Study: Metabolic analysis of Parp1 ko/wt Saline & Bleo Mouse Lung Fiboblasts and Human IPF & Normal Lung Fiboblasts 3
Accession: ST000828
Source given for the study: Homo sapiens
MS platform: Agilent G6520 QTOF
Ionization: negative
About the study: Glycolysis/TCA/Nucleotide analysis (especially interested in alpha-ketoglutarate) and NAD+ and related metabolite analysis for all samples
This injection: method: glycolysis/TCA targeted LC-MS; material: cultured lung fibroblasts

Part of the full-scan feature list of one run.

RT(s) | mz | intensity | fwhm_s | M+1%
1797 | 151.052 | 7.7e2 | 32 | -
1798 | 136.935 | 1.0e3 | 39 | -
1798 | 174.953 | 8.0e2 | 33 | -
1798 | 130.088 | 6.5e2 | 14 | -
1799 | 693.973 | 9.1e2 | 15 | -
1799 | 387.016 | 6.3e2 | 6 | -
1799 | 150.936 | 5.7e2 | 17 | -
1800 | 265.147 | 8.7e2 | 60 | -
1800 | 233.921 | 6.0e2 | 19 | -
1800 | 608.101 | 5.9e2 | 20 | -
1801 | 288.910 | 6.9e2 | 46 | -
1802 | 330.914 | 7.4e2 | 5 | -
1802 | 935.958 | 7.1e2 | 9 | -
1802 | 262.060 | 5.8e2 | 33 | -
1802 | 113.020 | 5.7e2 | 35 | -
1803 | 1046.004 | 8.4e2 | 25 | -
1803 | 897.018 | 7.2e2 | 44 | -
1803 | 709.940 | 5.8e2 | 64 | -
1804 | 978.981 | 7.6e2 | 13 | -
1804 | 305.018 | 7.3e2 | 17 | -
1805 | 1007.992 | 9.4e2 | 12 | -
1805 | 211.065 | 6.4e2 | 24 | -
1805 | 994.031 | 6.1e2 | 64 | -
1805 | 712.484 | 5.8e2 | 12 | 61
1806 | 250.039 | 6.4e2 | 24 | -
1806 | 1080.012 | 5.8e2 | 47 | -
1807 | 982.286 | 7.0e2 | 8 | -
1807 | 195.905 | 6.4e2 | 23 | -
1807 | 387.018 | 5.6e2 | 11 | -
1808 | 116.971 | 1.2e3 | 144 | -
1808 | 330.918 | 8.6e2 | 6 | -
1808 | 177.042 | 7.9e2 | 36 | -
1809 | 724.486 | 8.4e2 | 36 | -
1810 | 284.265 | 1.5e3 | 44 | -
1810 | 174.989 | 1.1e3 | 28 | -
1811 | 263.052 | 1.2e3 | 124 | -
1811 | 173.956 | 1.1e3 | 13 | -
1812 | 248.042 | 1.4e3 | 88 | -
1812 | 325.016 | 9.0e2 | 52 | -
1812 | 312.170 | 7.0e2 | 34 | -
1813 | 978.973 | 9.9e2 | 19 | -
1813 | 715.971 | 7.9e2 | 22 | -
1813 | 223.020 | 7.9e2 | 48 | -
1813 | 271.084 | 7.6e2 | 56 | -
1813 | 130.085 | 7.4e2 | 32 | -
1813 | 262.062 | 5.6e2 | 17 | -
1814 | 151.054 | 7.5e2 | 11 | -
1814 | 116.071 | 7.4e2 | 10 | -
1814 | 828.988 | 6.3e2 | 43 | -
1815 | 312.906 | 9.6e2 | 63 | -
1815 | 249.974 | 6.1e2 | 37 | -
1817 | 143.106 | 1.5e3 | 250 | -
1817 | 305.022 | 7.2e2 | 11 | -
1817 | 693.966 | 6.4e2 | 6 | -
1817 | 725.509 | 6.1e2 | 30 | -
1818 | 209.065 | 6.1e2 | 12 | -
1818 | 233.924 | 5.6e2 | 24 | -
1819 | 968.999 | 6.0e2 | 19 | -
1820 | 171.100 | 9.8e2 | 9 | -
1820 | 253.214 | 9.5e2 | 7 | -
1820 | 330.921 | 8.1e2 | 12 | -
1821 | 357.929 | 6.9e2 | 18 | -
1821 | 92.927 | 5.6e2 | 37 | -
1822 | 339.032 | 5.6e2 | 7 | -
1825 | 693.968 | 9.3e2 | 21 | -
1825 | 136.936 | 8.9e2 | 23 | -
1826 | 299.004 | 8.2e2 | 46 | -
1826 | 142.020 | 6.7e2 | 8 | -
1826 | 305.248 | 6.6e2 | 31 | -
1828 | 423.088 | 6.8e2 | 53 | -
1828 | 303.232 | 6.5e2 | 63 | -
1829 | 305.017 | 9.1e2 | 15 | -
1829 | 174.990 | 8.6e2 | 30 | -
1829 | 129.092 | 7.5e2 | 20 | -
1829 | 242.175 | 6.6e2 | 44 | -
1829 | 152.931 | 6.6e2 | 15 | -
1830 | 603.955 | 6.7e2 | 27 | -
1830 | 351.219 | 6.1e2 | 36 | -
1830 | 195.034 | 5.9e2 | 10 | -
1831 | 116.974 | 9.5e2 | 5 | -
1831 | 130.088 | 7.7e2 | 18 | -
1831 | 723.485 | 6.7e2 | 17 | -
1831 | 298.999 | 6.5e2 | 23 | -
1831 | 250.041 | 6.2e2 | 6 | -
1831 | 150.937 | 6.0e2 | 8 | -
1832 | 253.217 | 9.9e2 | 15 | -
1832 | 271.160 | 7.0e2 | 7 | -
1832 | 325.011 | 6.2e2 | 27 | -
1833 | 417.072 | 9.9e2 | 37 | -
1834 | 263.052 | 1.3e3 | 14 | -
1834 | 121.032 | 1.2e3 | 161 | -
1834 | 715.975 | 6.9e2 | 22 | -
1835 | 211.063 | 6.7e2 | 11 | -
1837 | 796.021 | 8.1e2 | 101 | -
1837 | 968.988 | 6.1e2 | 7 | -
1837 | 209.071 | 5.7e2 | 10 | -
1837 | 135.894 | 5.6e2 | 47 | -
1838 | 174.954 | 8.1e2 | 22 | -
1838 | 265.145 | 6.6e2 | 17 | -
1838 | 223.017 | 6.2e2 | 7 | -
1839 | 116.970 | 1.1e3 | 15 | -
1839 | 757.979 | 6.7e2 | 55 | -
1839 | 116.927 | 5.8e2 | 49 | -
1840 | 253.218 | 1.0e3 | 27 | -
1842 | 183.004 | 6.9e2 | 65 | -
1842 | 150.933 | 6.0e2 | 18 | -
1843 | 136.932 | 6.3e2 | 10 | -
1845 | 969.007 | 6.0e2 | 7 | -
1848 | 209.071 | 7.3e2 | 11 | -
1848 | 271.158 | 5.9e2 | 9 | -
1849 | 286.911 | 1.4e3 | 82 | -
1849 | 269.245 | 7.0e2 | 48 | -
1850 | 279.231 | 6.9e2 | 6 | -
1850 | 250.038 | 5.8e2 | 23 | -
1852 | 253.214 | 1.2e3 | 27 | -
1853 | 265.147 | 6.6e2 | 16 | -
1853 | 968.990 | 5.9e2 | 8 | -
1854 | 211.063 | 6.4e2 | 8 | -
1854 | 709.937 | 6.0e2 | 13 | -
1854 | 316.063 | 5.9e2 | 45 | -
1854 | 332.913 | 5.6e2 | 25 | -
1855 | 209.064 | 7.3e2 | 9 | -
1855 | 146.023 | 6.4e2 | 6 | -
1855 | 130.086 | 6.0e2 | 18 | -
1856 | 223.018 | 7.5e2 | 5 | -
1857 | 263.054 | 1.3e3 | 10 | -
1857 | 330.918 | 9.5e2 | 31 | -
1858 | 136.935 | 9.0e2 | 23 | -
1858 | 271.155 | 6.6e2 | 33 | -
1858 | 209.934 | 5.6e2 | 35 | -
1859 | 312.911 | 7.2e2 | 10 | -
1860 | 262.060 | 7.5e2 | 12 | -
1861 | 999.019 | 7.2e2 | 75 | -
1861 | 725.508 | 5.8e2 | 5 | -
1862 | 305.022 | 1.0e3 | 11 | -
1862 | 709.941 | 7.6e2 | 31 | -
1862 | 603.961 | 6.8e2 | 31 | -
1862 | 325.185 | 5.6e2 | 35 | -
1863 | 325.018 | 7.7e2 | 18 | -
1863 | 347.007 | 6.8e2 | 22 | -
1863 | 225.078 | 6.7e2 | 20 | -
1864 | 293.180 | 7.3e2 | 12 | -
1864 | 757.984 | 6.7e2 | 34 | -
1864 | 449.097 | 5.7e2 | 51 | -
1865 | 271.084 | 7.8e2 | 47 | -
1865 | 288.907 | 7.5e2 | 28 | -
1867 | 211.062 | 7.6e2 | 11 | -
1867 | 142.018 | 6.7e2 | 6 | -
1867 | 279.231 | 6.0e2 | 25 | -
1867 | 336.897 | 5.6e2 | 24 | -
1868 | 227.201 | 1.6e3 | 158 | -
1868 | 121.033 | 1.4e3 | 12 | -
1869 | 345.088 | 7.1e2 | 51 | -
1870 | 281.247 | 1.4e3 | 70 | -
1870 | 1006.977 | 5.9e2 | 88 | -
1871 | 248.041 | 1.5e3 | 49 | -
1871 | 357.929 | 7.5e2 | 11 | -
1872 | 435.081 | 1.0e3 | 54 | -
1872 | 265.143 | 7.4e2 | 13 | -
1872 | 113.022 | 5.7e2 | 16 | -
1873 | 274.053 | 8.5e2 | 18 | -
1873 | 195.905 | 6.6e2 | 16 | -
1873 | 286.104 | 6.5e2 | 11 | -
1874 | 174.955 | 8.5e2 | 29 | -
1874 | 174.990 | 8.1e2 | 19 | -
1874 | 136.933 | 8.0e2 | 26 | -
1874 | 269.245 | 7.7e2 | 29 | -
1874 | 262.062 | 7.5e2 | 9 | -
1874 | 339.031 | 6.9e2 | 23 | -
1874 | 599.096 | 6.0e2 | 7 | -
1876 | 263.055 | 9.7e2 | 6 | -
1877 | 209.066 | 7.8e2 | 27 | -
1877 | 265.147 | 6.2e2 | 22 | -
1877 | 271.156 | 6.1e2 | 10 | -
1878 | 263.052 | 1.6e3 | 13 | -
1878 | 305.247 | 6.6e2 | 41 | -
1878 | 417.068 | 6.5e2 | 8 | -
1878 | 130.089 | 6.4e2 | 17 | -
1879 | 715.971 | 1.1e3 | 36 | -
1879 | 693.976 | 7.4e2 | 7 | -
1879 | 298.994 | 6.8e2 | 7 | -
1879 | 724.985 | 6.8e2 | 98 | -
1879 | 723.496 | 5.7e2 | 5 | -
1880 | 305.018 | 1.1e3 | 16 | -
1880 | 199.169 | 8.0e2 | 46 | -
1880 | 828.985 | 6.9e2 | 62 | -
1881 | 325.178 | 6.8e2 | 19 | -
1882 | 235.178 | 1.3e3 | 20 | -
1882 | 171.100 | 9.0e2 | 63 | -
1882 | 288.911 | 7.3e2 | 18 | -
1883 | 274.050 | 1.0e3 | 28 | -
1883 | 121.034 | 9.0e2 | 6 | -
1883 | 417.072 | 8.9e2 | 58 | -
1883 | 725.505 | 6.4e2 | 26 | -
1884 | 796.018 | 9.8e2 | 45 | -
1884 | 345.006 | 7.3e2 | 21 | -
1884 | 303.231 | 6.9e2 | 49 | -
1884 | 968.994 | 6.7e2 | 44 | -
1884 | 194.054 | 6.0e2 | 12 | -
1884 | 1036.060 | 5.8e2 | 54 | -
1885 | 116.971 | 1.2e3 | 56 | -
1886 | 281.248 | 1.5e3 | 33 | -
1886 | 785.976 | 1.2e3 | 10 | -
1886 | 1046.005 | 9.8e2 | 102 | -
1886 | 1007.990 | 9.6e2 | 9 | -
1886 | 151.051 | 9.3e2 | 17 | -
1886 | 347.009 | 8.4e2 | 10 | -
1886 | 113.019 | 7.6e2 | 14 | -
1886 | 195.030 | 7.3e2 | 7 | -
1886 | 423.087 | 6.5e2 | 16 | -
1886 | 211.062 | 6.1e2 | 17 | -
1886 | 279.230 | 6.0e2 | 29 | -
1888 | 293.177 | 1.0e3 | 22 | -
1888 | 325.019 | 7.8e2 | 9 | -
1888 | 345.085 | 6.6e2 | 13 | -
1889 | 129.091 | 1.1e3 | 108 | -
1889 | 209.933 | 5.8e2 | 6 | -
1890 | 286.098 | 6.7e2 | 8 | -
1892 | 253.216 | 1.2e3 | 69 | -
1892 | 263.051 | 1.1e3 | 19 | -
1892 | 357.931 | 8.7e2 | 23 | -
1892 | 195.034 | 6.8e2 | 5 | -
1892 | 158.082 | 6.8e2 | 15 | -
1892 | 339.027 | 5.6e2 | 6 | -
1893 | 227.199 | 1.2e3 | 8 | -
1893 | 1008.001 | 1.1e3 | 92 | -
1893 | 316.062 | 6.1e2 | 17 | -
1893 | 332.916 | 5.8e2 | 31 | -
1893 | 116.927 | 5.8e2 | 11 | -
1894 | 982.308 | 7.4e2 | 9 | -
1894 | 174.989 | 7.4e2 | 14 | -
1895 | 999.015 | 9.0e2 | 44 | -
1895 | 152.931 | 8.4e2 | 11 | -
1895 | 994.027 | 7.3e2 | 65 | -
1895 | 469.945 | 6.7e2 | 39 | -
1895 | 709.933 | 6.0e2 | 12 | -
1895 | 92.927 | 5.8e2 | 75 | -
1896 | 211.066 | 5.8e2 | 32 | -
1897 | 785.977 | 1.3e3 | 8 | -
1897 | 177.039 | 7.9e2 | 67 | -
1897 | 176.990 | 7.5e2 | 15 | -
1897 | 935.963 | 5.6e2 | 11 | -
1899 | 305.019 | 1.1e3 | 8 | -
1899 | 693.969 | 1.0e3 | 23 | -
1899 | 978.976 | 1.0e3 | 49 | -
1901 | 121.030 | 9.9e2 | 13 | -
1902 | 1046.014 | 9.4e2 | 19 | -
1902 | 250.040 | 8.1e2 | 7 | -
1902 | 130.087 | 7.8e2 | 48 | -
1903 | 121.034 | 1.2e3 | 16 | -
1903 | 999.024 | 8.0e2 | 9 | -
1903 | 1005.014 | 6.1e2 | 41 | -
1904 | 325.017 | 7.5e2 | 13 | -
1904 | 449.096 | 5.9e2 | 32 | -
1905 | 265.150 | 6.0e2 | 12 | -
1906 | 274.053 | 7.7e2 | 13 | -
1907 | 143.109 | 1.5e3 | 13 | -
1907 | 263.053 | 1.2e3 | 21 | -
1907 | 176.986 | 7.1e2 | 10 | -
1907 | 173.957 | 6.4e2 | 45 | -
1907 | 271.156 | 6.1e2 | 43 | -
1908 | 345.087 | 6.6e2 | 9 | -
1908 | 136.934 | 5.9e2 | 29 | -
1910 | 232.922 | 1.5e3 | 13 | -
1910 | 725.508 | 5.8e2 | 45 | -
1911 | 199.169 | 9.6e2 | 35 | -
1911 | 339.031 | 7.1e2 | 30 | -
1911 | 329.092 | 5.8e2 | 12 | -
1912 | 330.918 | 9.1e2 | 38 | -
1912 | 724.488 | 7.5e2 | 36 | -
1914 | 183.006 | 7.7e2 | 32 | -
1914 | 225.079 | 6.1e2 | 48 | -
1914 | 960.976 | 5.8e2 | 9 | -
1915 | 249.973 | 8.4e2 | 10 | -
1916 | 299.002 | 8.9e2 | 24 | -
1917 | 121.031 | 1.0e3 | 12 | -
1917 | 796.022 | 8.3e2 | 69 | -
1917 | 151.053 | 7.3e2 | 15 | -
1917 | 968.996 | 6.7e2 | 8 | -
1917 | 303.231 | 6.3e2 | 6 | -
1918 | 177.038 | 7.7e2 | 7 | -
1918 | 725.993 | 6.4e2 | 27 | -
1918 | 265.149 | 5.7e2 | 5 | -
1919 | 305.019 | 1.0e3 | 16 | -
1919 | 116.072 | 6.2e2 | 48 | -
1920 | 807.996 | 1.2e3 | 8 | -
1920 | 269.249 | 7.3e2 | 7 | -
1920 | 293.180 | 6.7e2 | 10 | -
1920 | 305.247 | 6.0e2 | 21 | -
1920 | 181.004 | 5.8e2 | 13 | -
1921 | 935.961 | 1.2e3 | 8 | -
1921 | 715.971 | 9.6e2 | 43 | -
1921 | 897.017 | 9.5e2 | 53 | -
1921 | 785.975 | 9.3e2 | 11 | -
1921 | 968.999 | 6.5e2 | 18 | -
1921 | 593.980 | 6.2e2 | 14 | -
1922 | 116.971 | 1.4e3 | 50 | -
1922 | 242.177 | 5.9e2 | 8 | -
1923 | 357.932 | 7.0e2 | 32 | -
1923 | 999.021 | 6.9e2 | 8 | -
1923 | 174.956 | 6.7e2 | 58 | -
1923 | 380.995 | 5.6e2 | 6 | -
1924 | 263.055 | 1.0e3 | 4 | -
1924 | 303.235 | 6.5e2 | 7 | -
1925 | 311.170 | 1.4e3 | 10 | -
1925 | 345.090 | 6.7e2 | 13 | -
1925 | 142.020 | 5.6e2 | 12 | -
1926 | 235.180 | 1.3e3 | 33 | -
1926 | 195.031 | 7.4e2 | 36 | -
1926 | 209.067 | 7.2e2 | 12 | -
1926 | 271.084 | 7.0e2 | 25 | -
1928 | 121.034 | 1.1e3 | 20 | -
1928 | 1006.978 | 5.9e2 | 47 | -
1929 | 263.052 | 1.4e3 | 17 | -
1929 | 593.973 | 5.9e2 | 12 | -
1929 | 994.020 | 5.6e2 | 5 | -
1930 | 316.064 | 6.3e2 | 23 | -
1932 | 325.017 | 7.9e2 | 9 | -
1932 | 312.908 | 7.9e2 | 40 | -
1932 | 279.230 | 7.7e2 | 19 | -
1932 | 242.174 | 5.9e2 | 8 | -
1933 | 339.036 | 5.6e2 | 6 | -
1934 | 982.302 | 7.3e2 | 7 | -
1934 | 380.990 | 5.8e2 | 9 | -
1935 | 999.012 | 8.1e2 | 19 | -
1935 | 199.169 | 7.0e2 | 13 | -
1935 | 1092.134 | 6.0e2 | 37 | -
1936 | 1007.997 | 1.2e3 | 41 | -
1936 | 299.002 | 8.1e2 | 10 | -
1936 | 709.943 | 7.0e2 | 15 | -
1936 | 305.245 | 6.0e2 | 28 | -
1937 | 136.931 | 7.1e2 | 17 | -
1938 | 173.957 | 7.5e2 | 14 | -
1938 | 593.981 | 6.8e2 | 15 | -
1939 | 1005.963 | 1.5e3 | 10 | -
1939 | 274.051 | 1.0e3 | 39 | -
1941 | 269.245 | 8.6e2 | 18 | -
1941 | 223.019 | 8.4e2 | 47 | -
1941 | 969.007 | 7.5e2 | 8 | -
1941 | 347.008 | 7.3e2 | 31 | -
1941 | 118.973 | 6.9e2 | 9 | -
1942 | 603.958 | 9.5e2 | 104 | -
1942 | 262.061 | 6.4e2 | 54 | -
1943 | 286.911 | 1.1e3 | 118 | -
1943 | 271.084 | 8.2e2 | 19 | -
1943 | 481.961 | 6.7e2 | 78 | -
1944 | 177.036 | 9.2e2 | 7 | -
1944 | 151.053 | 9.2e2 | 21 | -
1944 | 299.001 | 8.8e2 | 7 | -
1944 | 150.934 | 8.0e2 | 45 | -
1945 | 113.021 | 6.3e2 | 14 | -
1946 | 253.215 | 1.1e3 | 8 | -
1946 | 288.907 | 7.1e2 | 26 | -
1946 | 211.065 | 6.0e2 | 43 | -
1947 | 227.200 | 1.5e3 | 10 | -
1948 | 177.040 | 8.6e2 | 19 | -
1948 | 345.087 | 7.9e2 | 38 | -
1948 | 92.927 | 7.6e2 | 74 | -
1951 | 249.975 | 7.9e2 | 27 | -
1951 | 994.029 | 7.6e2 | 37 | -
1951 | 242.174 | 5.8e2 | 14 | -
1952 | 330.918 | 1.0e3 | 56 | -
1953 | 121.032 | 1.4e3 | 40 | -
1954 | 269.247 | 6.7e2 | 9 | -
1955 | 183.002 | 8.7e2 | 9 | -
1955 | 968.995 | 7.7e2 | 31 | -
1955 | 999.015 | 6.8e2 | 31 | -
1955 | 250.039 | 6.5e2 | 18 | -
1955 | 935.960 | 5.7e2 | 8 | -
1956 | 715.976 | 1.3e3 | 21 | -
1956 | 725.513 | 8.0e2 | 36 | -
1956 | 469.943 | 7.2e2 | 18 | -
1956 | 152.934 | 6.8e2 | 53 | -
1956 | 593.977 | 6.8e2 | 26 | -
1956 | 339.028 | 6.7e2 | 15 | -
1957 | 208.073 | 1.2e3 | 8 | -
1957 | 116.969 | 1.1e3 | 18 | -
1957 | 299.000 | 7.0e2 | 8 | -
1957 | 757.980 | 6.3e2 | 91 | -
1958 | 305.021 | 9.5e2 | 65 | -
1959 | 116.072 | 6.1e2 | 31 | -
1959 | 173.955 | 5.6e2 | 19 | -
1961 | 253.216 | 1.2e3 | 95 | -
1961 | 209.068 | 7.4e2 | 40 | -
1962 | 263.055 | 9.3e2 | 7 | -
1962 | 262.061 | 6.3e2 | 12 | -
1964 | 174.991 | 8.5e2 | 5 | -
1964 | 177.041 | 8.3e2 | 14 | -
1964 | 265.148 | 6.9e2 | 87 | -
1964 | 271.156 | 6.7e2 | 25 | -
1965 | 271.085 | 7.3e2 | 9 | -
1965 | 279.231 | 6.6e2 | 58 | -
1965 | 723.484 | 6.2e2 | 20 | -
1967 | 258.922 | 1.1e3 | 12 | -
1967 | 171.102 | 1.0e3 | 6 | -
1968 | 248.041 | 1.3e3 | 9 | -
1971 | 136.935 | 6.6e2 | 34 | -
1971 | 250.036 | 5.9e2 | 18 | -
1972 | 332.913 | 6.8e2 | 7 | -
1973 | 248.044 | 1.5e3 | 13 | -
